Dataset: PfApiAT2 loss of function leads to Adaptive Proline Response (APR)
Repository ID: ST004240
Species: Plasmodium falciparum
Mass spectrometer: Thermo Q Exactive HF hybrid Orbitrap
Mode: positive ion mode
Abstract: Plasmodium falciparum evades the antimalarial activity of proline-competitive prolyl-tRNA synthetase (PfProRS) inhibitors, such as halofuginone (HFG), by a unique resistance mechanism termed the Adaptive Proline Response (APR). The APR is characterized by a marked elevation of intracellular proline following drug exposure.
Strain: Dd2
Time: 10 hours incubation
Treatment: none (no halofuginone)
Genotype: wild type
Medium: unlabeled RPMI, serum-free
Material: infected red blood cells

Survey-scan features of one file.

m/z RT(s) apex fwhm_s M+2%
74.096 429 3.0e7 2 -
165.113 430 3.8e6 3 -
74.096 430 3.5e7 1 -
158.027 431 4.1e6 1 -
146.165 431 1.0e7 4 -
187.225 431 6.0e6 10 -
165.113 431 4.3e6 2 -
74.096 431 3.8e7 1 -
146.165 432 9.1e6 2 -
650.438 432 3.4e6 5 -
74.096 432 4.5e7 3 -
165.113 432 5.4e6 6 -
158.027 434 4.3e6 5 -
731.604 434 3.7e6 4 -
729.589 434 3.1e6 4 -
132.102 435 8.1e6 4 1
86.096 435 3.7e6 1 -
86.096 436 3.6e6 3 -
158.027 437 4.1e6 6 -
90.977 437 3.5e6 1 -
703.573 438 5.5e7 4 10
793.542 438 4.8e6 4 11
725.555 439 1.7e7 5 9
701.558 439 4.6e6 3 -
90.977 439 2.3e7 1 -
236.071 442 6.7e6 8 -
90.977 442 1.1e8 9 -
430.913 442 4.7e7 8 -
362.925 442 4.3e7 8 2
498.901 442 2.5e7 8 -
566.888 442 1.9e7 7 -
294.938 442 1.3e7 8 -
702.861 442 1.2e7 7 -
227.954 442 1.0e7 8 -
634.875 443 1.4e7 8 -
770.848 443 1.0e7 7 -
226.951 444 2.9e8 8 -
158.964 444 9.9e7 8 -
228.955 444 3.7e6 8 -
431.916 444 3.2e6 8 -
102.128 449 2.9e7 1 -
74.096 449 3.4e6 2 -
158.027 450 4.2e6 2 -
103.131 450 2.9e6 2 -
74.096 453 5.5e6 1 -
162.050 453 4.7e6 3 -
72.081 453 4.5e6 3 -
232.917 453 3.1e6 5 -
118.086 453 4.8e6 4 -
170.100 453 4.5e6 2 6
80.131 454 4.2e6 1 -
164.930 454 1.3e7 7 -
126.137 454 9.8e6 4 1
74.096 454 5.8e6 2 -
80.131 454 4.7e6 2 -
142.948 455 1.8e7 7 -
262.906 456 4.8e6 5 -
74.096 457 7.2e6 3 -
165.113 457 4.4e6 5 -
187.225 457 7.7e6 12 -
144.982 457 2.9e6 5 -
158.027 457 4.7e6 8 -
104.071 457 1.1e7 1 -
334.310 458 7.5e6 16 -
130.159 458 5.2e6 11 -
87.044 458 1.1e7 1 -
86.060 458 8.8e6 1 -
74.096 458 6.5e6 5 -
158.027 459 5.0e6 2 -
104.071 460 5.5e7 3 -
158.922 460 3.1e6 2 -
87.044 460 2.1e7 3 -
180.904 460 3.7e6 3 -
86.060 460 1.7e7 2 -
196.878 461 5.4e6 3 -
179.982 461 4.5e6 2 15
174.896 462 7.3e6 7 -
214.850 463 2.8e6 7 -
206.886 463 2.6e7 5 21
290.847 463 2.3e7 5 30
212.852 463 1.4e7 7 -
274.873 463 7.6e6 7 21
130.050 463 5.8e6 2 -
190.912 463 2.8e6 8 -
122.925 463 7.0e7 5 16
124.923 464 9.4e6 4 -
345.889 464 8.5e6 3 26
148.060 465 3.6e7 4 1
223.972 465 2.4e7 4 15
261.928 465 1.8e7 4 22
130.050 465 1.1e7 3 1
245.954 465 4.5e6 4 14
207.998 465 4.0e6 4 7
329.915 465 3.3e6 4 20
74.096 468 4.6e6 3 -
215.139 468 4.0e6 3 -
74.096 471 5.2e6 2 -
255.097 472 9.4e6 4 -
123.056 472 7.8e6 4 -
74.096 473 5.7e6 1 -
130.159 474 5.0e6 15 -
74.096 474 6.0e6 5 -
158.027 475 5.2e6 18 -
348.070 476 1.3e7 7 -
315.017 478 4.0e6 4 16
330.072 479 8.9e6 4 4
308.090 480 4.0e7 4 4
346.046 480 5.0e6 4 11
132.065 481 5.1e6 4 -
239.106 482 8.5e8 5 1
277.061 482 2.0e8 7 9
261.087 482 1.4e8 6 4
499.186 482 5.1e7 4 -
515.160 482 3.7e7 4 14
753.257 482 3.4e6 3 -
242.104 482 3.3e6 5 -
546.189 482 2.9e6 3 -
521.168 482 2.8e6 6 7
158.027 483 5.7e6 10 -
737.284 483 1.5e7 4 -
477.204 484 7.5e7 3 7
241.101 484 3.6e7 5 -
133.061 484 3.8e6 2 -
239.118 484 4.9e6 4 -
501.180 484 3.6e6 4 -
130.086 484 6.2e6 1 -
240.104 485 4.2e6 5 -
298.154 486 1.2e7 2 3
133.061 486 6.0e6 4 -
368.184 486 4.1e6 3 5
299.043 487 5.8e6 4 8
283.069 487 5.5e6 5 -
130.086 487 3.2e7 4 1
130.159 488 4.1e6 3 -
231.097 489 2.7e7 3 1
253.079 489 3.2e6 3 -
245.113 491 5.3e7 3 1
147.076 491 1.8e7 4 1
267.095 491 6.4e6 3 2
130.050 491 1.3e7 4 1
185.032 491 5.4e6 4 8
169.058 491 7.0e6 4 1
74.096 492 5.4e6 5 -
130.159 493 5.0e6 14 -
116.071 494 2.9e7 2 -
158.027 494 6.1e6 3 -
70.065 495 4.0e6 2 -
116.071 495 4.6e7 3 -
249.107 495 3.2e6 4 -
104.107 496 3.0e6 1 -
74.096 497 6.4e6 6 -
203.139 497 3.6e6 3 -
125.090 497 3.3e6 9 -
247.166 497 2.2e8 9 -
124.087 499 5.0e7 9 -
104.107 499 5.0e7 1 -
74.096 499 7.1e6 2 -
248.163 499 4.4e6 9 -
188.111 500 9.4e6 3 -
209.089 500 3.6e6 3 -
104.107 500 8.7e7 1 -
187.107 500 1.1e8 3 -
74.096 500 6.4e6 5 -
104.107 501 1.7e8 1 -
158.027 502 5.9e6 12 -
104.107 504 1.1e9 3 -
132.077 505 4.0e6 1 -
104.107 506 1.2e9 4 -
105.110 506 6.6e7 6 -
243.183 506 3.4e6 4 -
217.118 507 3.8e6 4 -
132.077 508 1.9e7 4 -
74.096 510 7.5e6 3 -
105.110 511 6.9e6 2 -
160.133 511 1.8e7 3 -
191.066 511 3.8e6 5 -
74.096 514 8.4e6 2 -
158.027 514 5.8e6 4 -
74.096 515 9.2e6 2 -
334.310 516 6.0e6 134 -
158.027 518 6.5e6 7 -
74.096 520 9.5e6 3 -
158.027 523 5.9e6 3 -
74.096 523 9.2e6 5 -
151.035 523 4.1e7 6 14
128.019 523 2.7e7 6 1
241.999 523 7.7e6 4 29
265.015 523 5.7e6 4 28
169.046 523 4.3e6 6 14
129.020 523 3.6e6 6 1
110.009 524 2.9e7 5 14
223.989 524 2.8e6 2 24
130.017 525 4.1e6 6 3
94.045 525 3.0e6 4 -
74.096 526 8.4e6 1 -
158.027 527 6.0e6 3 -
74.096 528 8.8e6 5 -
146.117 529 3.3e6 3 -
204.123 529 6.8e7 4 -
530.282 529 3.1e6 6 6
